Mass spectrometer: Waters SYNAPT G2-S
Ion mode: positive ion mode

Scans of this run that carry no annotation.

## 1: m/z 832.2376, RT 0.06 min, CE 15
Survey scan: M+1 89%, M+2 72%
[355.0688]=100
[281.0508]=67
[221.0849]=52
[356.0709]=38
[266.9989]=33
[341.0172]=24
[357.0668]=20
[207.0341]=18
[342.0208]=15
[832.2371]=14
[282.0518]=14
[147.0677]=13
[400.9855]=12
[415.0368]=11
[429.0865]=8
[326.9688]=8
[222.0835]=7
[503.1082]=7
[417.0371]=5
[621.9673]=4
[267.9972]=4
[283.0557]=4
[504.1084]=4

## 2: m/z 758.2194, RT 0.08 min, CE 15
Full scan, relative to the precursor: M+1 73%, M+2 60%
[281.0507]=100
[341.0174]=43
[221.0854]=36
[147.0661]=25
[207.0316]=23
[282.0503]=22
[355.0681]=20
[342.0185]=18
[758.2220]=17
[326.9653]=16
[283.0487]=15
[415.0385]=11
[149.0461]=10
[503.0988]=10
[503.1111]=9
[266.9990]=9
[416.0302]=8
[355.0751]=8
[222.0841]=7
[299.0616]=7
[430.0886]=7
[505.1048]=7
[429.0823]=7
[356.0706]=7
[265.0196]=6
[343.0120]=6
[148.0674]=6
[504.1078]=5
[431.0863]=5
[327.9661]=5
[429.0923]=4
[207.0381]=4

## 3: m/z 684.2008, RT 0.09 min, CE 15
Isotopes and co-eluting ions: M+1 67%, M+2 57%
[341.0184]=100
[429.0888]=54
[355.0706]=47
[267.0002]=45
[342.0194]=39
[207.0331]=36
[221.0835]=32
[281.0497]=29
[343.0155]=21
[430.0884]=20
[324.9856]=19
[147.0665]=19
[684.2017]=15
[359.0287]=11
[356.0670]=10
[267.9984]=10
[400.9906]=10
[208.0369]=9
[357.0651]=9
[400.9818]=8
[343.0254]=7
[223.0821]=6
[282.0488]=6
[268.9997]=5
[431.0887]=5
[401.9923]=5
[222.0822]=5
[285.0114]=5
[283.0466]=4
[402.9810]=4
[489.0498]=4

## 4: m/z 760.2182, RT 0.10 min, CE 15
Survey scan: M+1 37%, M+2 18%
[281.0519]=100
[282.0503]=69
[341.0186]=51
[221.0856]=42
[760.2150]=39
[147.0660]=37
[283.0463]=24
[342.0170]=22
[207.0319]=22
[355.0699]=21
[222.0849]=18
[504.1115]=17
[505.1076]=15
[431.0874]=14
[328.9655]=13
[416.0363]=13
[267.0001]=13
[326.9649]=13
[429.0858]=12
[327.9670]=12
[503.1063]=11
[140.8539]=11
[415.0356]=11
[283.0549]=11
[208.0314]=11
[268.9970]=10
[149.0468]=9
[357.0770]=9
[356.0651]=9
[430.0884]=9
[343.0198]=9
[343.0080]=9
[284.0483]=8
[324.9890]=8
[265.0220]=8
[357.0659]=7

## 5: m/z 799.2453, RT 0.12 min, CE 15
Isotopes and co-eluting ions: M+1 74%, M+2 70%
[225.1011]=100
[638.1617]=97
[363.8974]=94
[617.5259]=83
[367.2491]=80
[511.6592]=80
[163.1526]=77
[492.5807]=72
[557.7419]=72
[636.8396]=67
[720.4274]=67
[463.9044]=66
[429.4812]=61
[472.3772]=60
[597.1890]=60
[262.2540]=58
[480.7371]=58
[323.9609]=57
[708.6334]=57
[364.9003]=55
[722.7582]=55
[486.6714]=54
[618.3027]=54
[501.7126]=53
[247.0337]=52
[253.8079]=50
[594.8440]=49
[601.4698]=48
[556.8621]=47
[630.5540]=47
[664.2385]=47
[708.9698]=47
[784.1150]=47
[200.0182]=46
[497.4681]=46
[345.1981]=44

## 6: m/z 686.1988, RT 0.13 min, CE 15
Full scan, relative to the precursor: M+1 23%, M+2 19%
[342.0169]=100
[341.0173]=92
[431.0826]=68
[221.0858]=67
[355.0714]=66
[343.0183]=66
[430.0891]=54
[147.0659]=44
[207.0313]=42
[429.0871]=38
[267.0016]=31
[281.0492]=28
[222.0882]=27
[357.0656]=23
[148.0645]=19
[356.0686]=18
[209.0309]=17
[208.0318]=16
[358.0675]=16
[344.0189]=15
[122.1079]=14
[357.0768]=14
[266.9951]=14
[686.1969]=14
[283.0486]=13
[207.0385]=13
[149.0613]=12
[402.9859]=12
[326.9821]=12
[222.0832]=11
[356.0764]=11
[290.0338]=10
[268.9941]=9
[149.0461]=9
[432.0767]=9
[356.0614]=9

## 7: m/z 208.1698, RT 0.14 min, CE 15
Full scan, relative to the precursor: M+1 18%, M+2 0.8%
[192.1384]=100
[208.1727]=88
[193.1476]=66
[208.1671]=59
[178.1197]=31
[178.1241]=28
[176.1087]=25
[177.1138]=25
[162.0913]=19
[176.1043]=16
[149.0824]=14
[194.1462]=10
[193.1343]=9
[149.0759]=6
[179.1199]=6
[150.0930]=6
[136.1009]=5
[151.1026]=5
[179.1535]=5
[193.1718]=5
[135.0940]=4
[177.1196]=4
[187.1327]=4
[151.1222]=4
[111.0959]=4
[137.0842]=4

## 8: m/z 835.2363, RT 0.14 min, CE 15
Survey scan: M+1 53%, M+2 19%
[355.0681]=100
[357.0673]=77
[356.0662]=62
[283.0479]=50
[221.0864]=42
[281.0469]=40
[266.9967]=38
[356.0723]=38
[147.0674]=34
[282.0540]=34
[222.0890]=31
[281.0541]=29
[835.2465]=29
[343.0176]=27
[207.0347]=24
[221.0808]=22
[268.0016]=22
[357.0750]=20
[359.0684]=20
[269.0006]=20
[358.0689]=18
[418.0327]=17
[564.5034]=17
[327.9652]=16
[341.0168]=16
[342.0203]=15
[287.0137]=14
[835.2290]=14
[417.0331]=12
[440.0682]=12
[149.0488]=11
[402.9745]=11
[678.4123]=11
[579.5357]=9
[759.6407]=9
[416.0343]=9

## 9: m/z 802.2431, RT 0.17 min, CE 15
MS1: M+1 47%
[126.1311]=100
[546.3875]=91
[320.8868]=83
[756.5788]=76
[211.2115]=74
[338.9870]=70
[537.8541]=62
[608.7738]=62
[705.5328]=61
[169.1552]=60
[562.8238]=60
[350.2176]=59
[617.9807]=59
[434.3590]=58
[665.9882]=58
[721.5557]=58
[518.5621]=57
[658.8771]=56
[447.9021]=53
[103.9663]=52
[721.9395]=52
[716.1573]=50
[799.6429]=50
[462.9752]=50
[490.2474]=48
[597.9542]=48
[439.9083]=47
[505.5383]=47
[633.8203]=47
[765.2169]=47
[661.8471]=46
[224.2552]=45
[266.8407]=45
[745.3266]=44
[301.8307]=43
[368.7501]=43

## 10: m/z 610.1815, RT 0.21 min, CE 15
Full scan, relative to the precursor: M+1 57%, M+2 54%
[355.0683]=100
[266.9991]=83
[221.0850]=48
[281.0513]=47
[400.9847]=26
[356.0709]=21
[267.9976]=16
[326.9641]=12
[147.0678]=12
[223.0830]=11
[357.0597]=11
[268.9963]=11
[610.1843]=9
[282.0534]=8
[207.0322]=8
[415.0340]=8
[358.0688]=7
[416.0363]=7
[250.9671]=7
[401.9893]=7
[357.0741]=6
[222.0871]=6
[384.9544]=6
[268.9728]=6
[265.0200]=5
[402.9857]=5
[282.0457]=4
[257.9326]=4
[266.0246]=4
[327.9640]=4

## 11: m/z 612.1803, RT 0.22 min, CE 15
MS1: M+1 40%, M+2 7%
[221.0827]=100
[357.0636]=94
[268.9958]=80
[266.9969]=65
[355.0724]=63
[147.0656]=59
[357.0767]=55
[268.0020]=47
[281.0472]=47
[283.0453]=45
[402.9911]=42
[356.0698]=40
[267.0038]=38
[612.1768]=34
[358.0662]=31
[400.9874]=28
[220.8251]=22
[222.0840]=21
[416.0419]=21
[151.0404]=20
[404.9684]=20
[401.9859]=19
[426.9655]=18
[356.0802]=17
[265.0201]=16
[403.9914]=16
[288.9960]=16
[324.9865]=16
[428.3150]=16
[585.6354]=15
[223.0796]=15
[355.1129]=15
[248.9874]=14
[417.0417]=14
[314.2819]=14
[287.0111]=13

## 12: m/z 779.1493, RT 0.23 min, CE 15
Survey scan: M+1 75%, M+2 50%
[779.1486]=100
[744.6774]=12
[777.4788]=12
[425.2989]=11
[151.1532]=11
[728.2260]=10
[268.7790]=9
[445.1124]=8
[523.4597]=8
[215.1265]=8
[696.9684]=7
[522.4658]=7
[747.6069]=7
[693.5745]=7
[195.1429]=7
[777.5859]=7
[352.8633]=6
[509.4484]=6
[237.2229]=6
[641.4859]=6
[572.3171]=6
[112.8987]=5
[181.2117]=5
[290.0887]=5
[563.5079]=5
[745.8751]=5
[314.2485]=5
[508.8996]=5
[312.1844]=4
[434.8147]=4
[420.8163]=4
[537.4822]=4
[597.0618]=4
[246.7880]=4
[646.0386]=4
[507.4444]=4

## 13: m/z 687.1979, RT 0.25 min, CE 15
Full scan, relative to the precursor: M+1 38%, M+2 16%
[343.0165]=100
[221.0849]=92
[431.0815]=84
[342.0198]=57
[357.0674]=55
[341.0171]=49
[357.4061]=47
[222.0878]=39
[147.0673]=35
[358.0676]=34
[356.0765]=32
[282.0546]=31
[429.0935]=31
[430.0868]=30
[660.0627]=29
[342.0098]=27
[273.1776]=27
[344.0106]=24
[355.0709]=24
[400.9866]=23
[326.9879]=23
[281.0515]=22
[207.0326]=22
[207.0381]=21
[270.9943]=20
[361.0280]=20
[431.0963]=20
[247.8559]=19
[267.9964]=19
[324.9865]=19
[269.0048]=18
[516.7194]=18
[516.9877]=18
[636.8969]=18
[283.0514]=18
[326.9782]=18

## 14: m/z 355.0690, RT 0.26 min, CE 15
[266.9972]=100
[339.1895]=73
[250.9715]=67
[267.0046]=56
[222.9366]=47
[253.9586]=47
[326.9436]=46
[327.0029]=44
[324.9829]=42
[341.0108]=38
[267.9994]=31
[261.7494]=29
[333.2570]=29
[175.9469]=27
[327.0107]=26
[189.0336]=24
[232.2072]=24
[244.1367]=22
[253.1440]=22
[300.0149]=22
[326.9598]=21
[336.3283]=20
[324.9901]=20
[222.9432]=20
[320.8275]=20
[118.9942]=19
[340.9818]=19
[325.9564]=18
[337.9559]=17
[178.9660]=16
[222.9104]=16
[268.9967]=15
[299.8340]=15
[108.0588]=14
[127.0547]=14
[251.9700]=14

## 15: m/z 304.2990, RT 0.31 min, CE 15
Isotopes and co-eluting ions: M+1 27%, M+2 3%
[212.2370]=100
[304.2975]=80
[213.2355]=18
[262.1807]=17
[273.1681]=13
[266.9986]=11
[200.0068]=10
[172.9445]=10
[109.0775]=9
[145.0902]=9
[141.8212]=8
[260.1398]=7
[176.1093]=7
[269.1074]=7
[216.9188]=7
[213.2296]=6
[130.0635]=6
[161.9617]=6
[233.9579]=6
[142.8396]=6
[190.1618]=6
[256.7825]=6
[204.9835]=6
[228.1388]=5
[270.7676]=5
[292.1357]=5
[168.2131]=5
[140.0590]=5
[191.0938]=5
[116.0507]=5
[147.0785]=5
[125.1269]=4
[177.1136]=4
[146.9142]=4
[273.1342]=4
[290.1710]=4

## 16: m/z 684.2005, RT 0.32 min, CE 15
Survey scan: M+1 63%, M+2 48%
[341.0185]=100
[429.0864]=48
[207.0323]=40
[221.0845]=38
[355.0700]=37
[342.0172]=31
[266.9980]=30
[281.0514]=23
[343.0154]=22
[147.0647]=20
[430.0855]=13
[324.9840]=13
[431.0831]=12
[684.1999]=10
[282.0515]=9
[357.0666]=9
[356.0713]=8
[400.9802]=8
[149.0461]=7
[208.0338]=6
[222.0872]=6
[267.9960]=6
[326.9867]=5
[430.0981]=5
[325.9900]=5
[400.9891]=5
[148.0667]=4

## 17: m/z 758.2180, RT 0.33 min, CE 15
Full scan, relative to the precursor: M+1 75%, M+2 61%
[281.0513]=100
[341.0174]=44
[221.0837]=23
[282.0516]=23
[147.0655]=19
[207.0324]=18
[342.0183]=17
[355.0702]=16
[429.0862]=14
[415.0339]=12
[503.1006]=12
[326.9667]=11
[266.9977]=10
[283.0497]=10
[326.9601]=9
[504.1118]=8
[343.0123]=7
[208.0337]=7
[758.2089]=7
[758.2230]=7
[221.0893]=7
[416.0383]=7
[505.1067]=6
[356.0731]=6
[282.0583]=6
[430.0859]=6
[283.0417]=6
[265.0208]=5
[225.0407]=5
[223.0849]=5
[328.9680]=5
[503.1140]=5

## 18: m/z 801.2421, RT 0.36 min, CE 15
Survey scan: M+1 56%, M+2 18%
[644.4723]=100
[184.0731]=95
[493.3967]=64
[613.4928]=55
[597.0135]=53
[267.2642]=44
[624.2877]=44
[182.1201]=42
[482.9607]=42
[517.4001]=42
[593.9791]=41
[281.0476]=40
[283.2376]=40
[480.1887]=37
[458.8463]=36
[534.4554]=36
[521.9688]=33
[621.4913]=33
[170.9317]=30
[171.1010]=30
[204.9245]=30
[461.3781]=30
[768.5894]=30
[790.4810]=30
[139.9161]=29
[457.8202]=29
[221.0830]=27
[260.7635]=27
[341.0168]=27
[280.2644]=27
[670.5106]=26
[762.6923]=26
[282.0563]=25
[553.0870]=22
[674.5774]=22
[161.1318]=21

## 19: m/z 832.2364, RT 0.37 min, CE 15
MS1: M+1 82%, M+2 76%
[355.0699]=100
[281.0508]=82
[221.0855]=50
[341.0163]=35
[356.0692]=34
[266.9992]=27
[207.0312]=20
[400.9831]=18
[326.9664]=16
[147.0649]=16
[832.2408]=15
[342.0158]=15
[357.0657]=14
[222.0867]=13
[415.0340]=12
[282.0484]=11
[282.0557]=10
[503.1061]=8
[149.0469]=8
[429.0941]=8
[357.0763]=8
[225.0438]=7
[832.2291]=7
[283.0487]=7
[416.0332]=6
[285.0078]=6
[358.0666]=5
[429.0836]=5
[343.0139]=5
[267.9976]=4

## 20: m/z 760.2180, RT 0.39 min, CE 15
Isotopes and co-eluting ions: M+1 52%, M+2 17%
[281.0510]=100
[283.0504]=49
[282.0501]=47
[221.0842]=45
[207.0330]=42
[342.0174]=40
[647.9492]=27
[326.9654]=22
[341.0141]=21
[341.0213]=18
[355.0709]=17
[343.0146]=16
[266.9969]=15
[147.0665]=15
[430.0854]=15
[760.2139]=13
[327.9641]=12
[760.2280]=11
[356.0791]=11
[222.0862]=10
[265.0201]=10
[429.0882]=10
[356.0673]=10
[326.9872]=9
[504.1060]=9
[357.0688]=9
[417.0275]=8
[284.0451]=8
[415.0330]=7
[506.1093]=7
[436.2375]=7
[505.1068]=7
[503.1123]=6
[343.0222]=6
[112.8976]=6
[416.0334]=6

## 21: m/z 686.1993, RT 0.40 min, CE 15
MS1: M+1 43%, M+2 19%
[343.0142]=100
[341.0176]=68
[342.0185]=54
[355.0706]=36
[431.0822]=31
[221.0843]=30
[207.0311]=29
[429.0861]=27
[430.0831]=25
[356.0698]=25
[357.0727]=23
[222.0847]=20
[282.0506]=19
[268.9979]=17
[686.2036]=16
[266.9975]=15
[430.0919]=15
[400.9891]=14
[281.0481]=14
[208.0343]=14
[223.0785]=13
[344.0103]=13
[401.9802]=13
[357.0604]=11
[148.0684]=10
[432.0872]=9
[221.0899]=9
[358.0692]=8
[147.0635]=8
[209.0316]=8
[267.9950]=7
[325.9858]=6
[150.0434]=6
[267.0040]=5
[151.0703]=5
[686.1931]=5

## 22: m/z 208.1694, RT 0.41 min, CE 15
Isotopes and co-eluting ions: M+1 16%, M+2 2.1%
[208.1681]=100
[192.1404]=95
[178.1223]=69
[193.1437]=68
[192.1349]=35
[162.0923]=17
[177.1120]=15
[176.1053]=12
[193.1718]=11
[148.0757]=10
[165.1116]=10
[177.1167]=7
[151.0977]=6
[149.0868]=6
[136.0754]=5
[176.1126]=4
[194.1461]=4
[186.8129]=4
[164.1083]=4

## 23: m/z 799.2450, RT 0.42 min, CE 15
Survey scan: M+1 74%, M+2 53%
[281.0519]=100
[124.0010]=48
[311.2889]=39
[772.6631]=39
[620.5026]=39
[326.9629]=31
[145.1304]=28
[189.9346]=26
[447.8776]=25
[241.1114]=22
[570.0587]=22
[705.7507]=22
[326.6946]=20
[538.4948]=20
[772.6268]=20
[297.1293]=18
[725.3743]=18
[726.3931]=18
[745.6573]=18
[664.4520]=17
[770.6232]=17
[401.9437]=17
[774.6690]=17
[661.4223]=16
[130.0650]=15
[339.2918]=15
[702.3252]=15
[773.6528]=15
[221.0803]=14
[418.8529]=14
[764.2698]=14
[626.6082]=13
[777.3481]=13
[280.8629]=13
[498.5414]=13
[542.6823]=13

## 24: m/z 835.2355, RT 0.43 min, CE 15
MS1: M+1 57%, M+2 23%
[357.0703]=100
[281.0519]=89
[356.0685]=75
[221.0859]=73
[355.0664]=70
[283.0490]=57
[147.0665]=47
[835.2362]=42
[343.0138]=42
[356.0762]=39
[282.0509]=38
[358.0642]=29
[266.9984]=29
[223.0822]=27
[207.0337]=25
[565.5182]=23
[342.0143]=20
[417.0361]=20
[357.0592]=19
[268.9950]=19
[358.0720]=18
[395.9950]=17
[415.0397]=16
[282.0598]=16
[403.9825]=16
[341.0148]=15
[324.9886]=14
[328.9590]=14
[222.0843]=13
[327.9659]=13
[551.5002]=11
[359.0683]=10
[434.0815]=10
[284.0551]=10
[402.9851]=10
[224.0778]=9

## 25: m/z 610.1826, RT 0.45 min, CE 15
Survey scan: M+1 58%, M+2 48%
[355.0695]=100
[266.9979]=57
[281.0518]=43
[221.0862]=35
[400.9847]=24
[356.0721]=22
[357.0737]=17
[268.0013]=17
[282.0520]=15
[147.0683]=14
[326.9641]=13
[268.9946]=13
[357.0644]=12
[269.0010]=11
[283.0484]=10
[326.9739]=8
[401.9882]=7
[285.0038]=6
[356.0807]=6
[207.0312]=6
[214.2502]=6
[590.4866]=6
[606.8409]=6
[564.5147]=5
[250.9651]=5
[610.1786]=5
[384.9499]=5
[402.9718]=5
[140.1114]=5
[488.5339]=5
[170.1509]=4
[349.7420]=4
[536.1497]=4
[491.0532]=4
[159.0091]=4
[339.7320]=4

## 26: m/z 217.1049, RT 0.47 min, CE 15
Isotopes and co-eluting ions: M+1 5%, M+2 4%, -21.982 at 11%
[106.0660]=100
[165.0863]=69
[217.1044]=51
[150.1236]=45
[143.0701]=40
[151.1019]=40
[181.2278]=38
[160.0735]=35

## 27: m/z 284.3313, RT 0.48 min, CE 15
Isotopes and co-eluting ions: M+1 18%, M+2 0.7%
[284.3316]=100
[112.1111]=80
[250.9658]=27
[244.1301]=18
[273.0837]=13
[267.0010]=12
[252.9458]=11
[160.9534]=11
[185.1105]=11
[184.1725]=11
[225.1913]=9
[208.0020]=9
[194.0714]=8
[110.0959]=8
[239.1012]=8
[252.9750]=8
[261.7207]=7
[240.9460]=7
[279.0875]=7
[178.9635]=7
[223.9368]=7
[228.1019]=7
[243.9215]=7
[268.9898]=6
[268.9836]=6
[222.9999]=6
[248.9816]=6
[266.9942]=6
[184.1783]=6
[195.9857]=5
[253.9478]=5
[200.1089]=5
[267.1975]=5

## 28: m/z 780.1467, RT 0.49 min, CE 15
[780.1462]=100
[119.1435]=15
[764.9861]=11
[243.0308]=10
[523.4697]=9
[521.4455]=8
[509.4485]=7
[257.1739]=7
[522.4601]=7
[641.6602]=6
[684.3976]=6
[114.8954]=6
[765.5657]=6
[232.9104]=6
[537.4891]=6
[472.7845]=5
[482.3327]=5
[745.2152]=5
[453.9674]=5
[502.7114]=5
[109.1039]=5
[215.9142]=5
[319.1659]=5
[700.6835]=5
[606.7339]=4
[123.1170]=4
[510.4590]=4
[690.3378]=4
[778.4878]=4
[227.1923]=4
[354.6926]=4
[458.0421]=4
[500.3964]=4
[574.7654]=4
[604.9365]=4
[747.5858]=4

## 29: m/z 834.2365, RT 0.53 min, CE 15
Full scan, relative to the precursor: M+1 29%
[281.0518]=100
[356.0691]=98
[355.0703]=92
[357.0672]=76
[282.0515]=61
[221.0832]=58
[355.0644]=52
[341.0184]=38
[222.0833]=36
[267.0006]=33
[834.2377]=29
[207.0321]=29
[326.9660]=29
[147.0657]=25
[342.0187]=25
[283.0448]=24
[268.0020]=17
[266.9947]=16
[283.0510]=15
[358.0731]=15
[401.9838]=14
[358.0623]=13
[416.0369]=13
[417.0380]=12
[636.2954]=12
[415.0378]=11
[343.0231]=11
[295.1021]=10
[322.9211]=9
[451.3044]=9
[148.0646]=9
[149.0642]=9
[287.0048]=8
[328.9692]=8
[301.0588]=8
[534.9658]=7

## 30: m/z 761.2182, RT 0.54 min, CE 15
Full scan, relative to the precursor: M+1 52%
[281.0514]=100
[116.0858]=85
[282.0492]=69
[283.0433]=60
[283.0513]=41
[147.0656]=38
[221.0830]=28
[223.0812]=28
[343.0123]=27
[355.0674]=26
[603.8519]=22
[342.0181]=22
[207.0306]=21
[149.0466]=20
[761.2219]=19
[417.0328]=16
[357.0661]=16
[430.0927]=16
[148.0684]=14
[341.0143]=14
[222.0851]=14
[343.0222]=14
[284.0440]=13
[149.0641]=13
[504.0992]=13
[419.0331]=13
[326.9667]=13
[326.9823]=12
[328.9617]=12
[505.1015]=10
[209.0327]=9
[432.0904]=9
[714.8942]=9
[249.9930]=9
[344.0202]=9
[267.0015]=8

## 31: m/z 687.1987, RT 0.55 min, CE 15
[341.0160]=100
[221.0852]=66
[342.0159]=56
[431.0897]=53
[430.0880]=41
[357.0641]=41
[343.0069]=38
[343.0143]=32
[355.0697]=30
[207.0305]=28
[357.0713]=26
[207.0384]=24
[266.9951]=22
[343.0224]=20
[147.0644]=19
[432.0831]=19
[344.0185]=18
[268.9936]=17
[687.1954]=17
[283.0517]=17
[556.7849]=15
[429.0840]=14
[671.3195]=13
[252.7135]=13
[268.0028]=12
[491.0573]=11
[490.0648]=11
[344.0108]=11
[208.0320]=10
[281.0481]=10
[282.0555]=10
[209.0248]=10
[620.5501]=10
[209.0313]=10
[433.0803]=9
[650.5145]=9

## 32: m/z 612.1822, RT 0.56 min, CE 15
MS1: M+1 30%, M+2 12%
[281.0505]=100
[356.0692]=100
[357.0663]=70
[147.0665]=54
[221.0809]=52
[267.0008]=48
[267.9978]=36
[355.0645]=27
[222.0840]=26
[149.0424]=24
[269.0006]=23
[283.0444]=20
[282.0501]=19
[282.0552]=18
[402.9871]=18
[221.0864]=18
[491.0534]=18
[248.9860]=15
[299.0625]=15
[355.0778]=15
[416.0439]=13
[327.9635]=12
[223.0767]=11
[358.0425]=11
[267.9911]=11
[401.9778]=11
[131.0392]=10
[280.3231]=10
[398.2526]=10
[266.9943]=9
[400.9804]=9
[434.1903]=9
[285.0370]=9
[517.1764]=9
[612.1903]=9
[112.8967]=8

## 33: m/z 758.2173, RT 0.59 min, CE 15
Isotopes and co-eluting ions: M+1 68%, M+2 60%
[281.0505]=100
[341.0170]=50
[282.0495]=23
[221.0838]=21
[147.0662]=19
[207.0318]=19
[429.0890]=18
[503.1086]=18
[326.9633]=17
[355.0690]=17
[415.0325]=14
[342.0173]=13
[758.2162]=13
[283.0506]=12
[282.0549]=11
[149.0454]=10
[326.8906]=9
[504.1043]=9
[221.0897]=9
[416.0354]=8
[267.0003]=8
[327.9652]=7
[324.9845]=6
[343.0099]=6
[430.0897]=5
[328.9663]=5
[222.0813]=5
[357.0655]=4
[417.0355]=4
[356.0680]=4
[400.9870]=4

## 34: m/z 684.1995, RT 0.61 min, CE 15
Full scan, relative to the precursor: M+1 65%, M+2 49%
[341.0165]=100
[429.0876]=57
[355.0688]=47
[207.0333]=42
[221.0843]=40
[147.0664]=36
[266.9997]=30
[281.0521]=27
[342.0189]=27
[684.1996]=27
[400.9822]=19
[342.0118]=19
[356.0686]=18
[430.0840]=13
[343.0192]=13
[324.9875]=13
[431.0837]=11
[430.0929]=11
[282.0486]=10
[222.0847]=8
[267.9965]=8
[357.0630]=8
[359.0262]=7
[431.0908]=6
[149.0458]=6
[343.0109]=6
[326.9829]=5
[283.0452]=5
[268.9948]=5
[325.9866]=4
[268.0049]=4

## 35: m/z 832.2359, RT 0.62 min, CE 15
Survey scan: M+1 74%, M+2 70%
[355.0692]=100
[281.0505]=79
[221.0840]=47
[356.0703]=33
[341.0172]=29
[266.9976]=21
[207.0326]=21
[357.0654]=18
[282.0511]=17
[415.0336]=14
[429.0868]=14
[400.9823]=13
[832.2457]=11
[147.0659]=11
[222.0839]=10
[326.9668]=10
[832.2258]=10
[342.0200]=9
[223.0796]=7
[149.0440]=5
[283.0516]=5
[357.0732]=5
[283.0443]=4
[148.0670]=4

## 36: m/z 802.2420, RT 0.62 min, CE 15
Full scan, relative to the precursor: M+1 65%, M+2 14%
[263.1429]=100
[236.8936]=30
[366.2676]=20
[194.0285]=18
[686.5743]=18
[666.2377]=17
[788.3840]=15
[760.5604]=13
[621.5429]=13
[480.8828]=11
[523.4565]=10
[703.4050]=10
[323.3099]=10
[374.6653]=9
[772.1463]=9
[160.9038]=9
[540.4644]=9
[285.0066]=8
[472.6903]=8
[407.2493]=8
[532.6932]=8
[182.1519]=7
[258.2789]=7
[328.8264]=7
[347.3910]=7
[378.3152]=7
[758.1693]=7
[768.9420]=7
[774.5386]=7
[783.6486]=7
[482.4681]=7
[502.6667]=7
[776.6650]=7
[398.7398]=7
[555.2265]=6
[239.9040]=6

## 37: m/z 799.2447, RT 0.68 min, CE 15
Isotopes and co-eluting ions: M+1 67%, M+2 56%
[178.8731]=100
[123.1194]=81
[468.4516]=81
[764.7224]=64
[432.7449]=54
[338.1140]=49
[155.0883]=44
[688.3574]=44
[525.4832]=43
[723.4312]=43
[221.0867]=39
[305.0506]=35
[442.7681]=35
[247.1741]=33
[343.0181]=33
[184.0745]=32
[458.2720]=29
[606.1578]=29
[196.9596]=28
[417.2678]=28
[266.9973]=28
[112.8960]=26
[449.8291]=25
[481.4005]=24
[704.8391]=24
[113.0696]=21
[157.1025]=21
[281.0390]=21
[552.5059]=21
[506.5992]=19
[773.6319]=19

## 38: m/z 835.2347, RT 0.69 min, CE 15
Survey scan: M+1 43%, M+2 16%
[281.0492]=100
[355.0723]=76
[357.0651]=71
[221.0822]=70
[356.0692]=60
[266.9997]=45
[282.0498]=41
[222.0848]=39
[283.0522]=38
[223.0834]=31
[343.0123]=31
[400.9815]=25
[417.0281]=23
[147.0651]=22
[207.0312]=22
[355.0637]=21
[415.0397]=18
[268.0019]=17
[328.9665]=17
[417.0412]=15
[341.0172]=14
[149.0443]=13
[284.0435]=12
[835.2318]=11
[268.9921]=11
[506.1127]=11
[565.5168]=11
[148.0656]=10
[222.0795]=10
[209.0337]=9
[285.0427]=9
[360.0617]=8
[301.0538]=7
[343.0291]=7
[401.9836]=7
[563.5042]=7

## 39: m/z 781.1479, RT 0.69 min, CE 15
[781.1443]=100
[706.0010]=33
[637.5693]=28
[523.4779]=24
[360.3452]=23
[538.5652]=23
[536.4768]=20
[625.6595]=18
[500.1503]=17
[509.4533]=17
[339.2560]=16
[327.8521]=15
[472.7745]=15
[538.4943]=15
[424.6811]=14
[550.4918]=14
[286.2450]=14
[510.4583]=14
[540.6214]=14
[442.3632]=13
[732.3180]=13
[515.9636]=13
[571.4509]=13
[767.4646]=13
[259.1105]=12
[463.4277]=12
[551.5051]=12
[374.8000]=11
[393.2755]=11
[401.0105]=11
[511.4711]=11
[623.6274]=11
[647.9585]=11
[215.1542]=10
[356.6745]=10
[539.0172]=10

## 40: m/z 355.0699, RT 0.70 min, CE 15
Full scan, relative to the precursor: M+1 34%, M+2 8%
[266.9967]=100
[341.0139]=95
[250.9679]=89
[261.1250]=39
[250.2581]=36
[196.9758]=32
[325.9839]=30
[280.1780]=29
[339.0420]=29
[341.2056]=27
[287.0071]=21
[326.9946]=21
[238.1624]=20
[324.9846]=20
[103.0772]=19
[252.9663]=19
[299.1241]=18
[268.9793]=17
[286.0027]=16
[223.9393]=15
[341.1136]=14
[268.9936]=13
[340.1959]=13
[120.9768]=13
[160.8968]=12
[284.2331]=12
[264.2275]=11
[268.0040]=11
[273.0606]=11
[268.9704]=10
[324.9793]=10
[326.9649]=10
[342.2231]=10
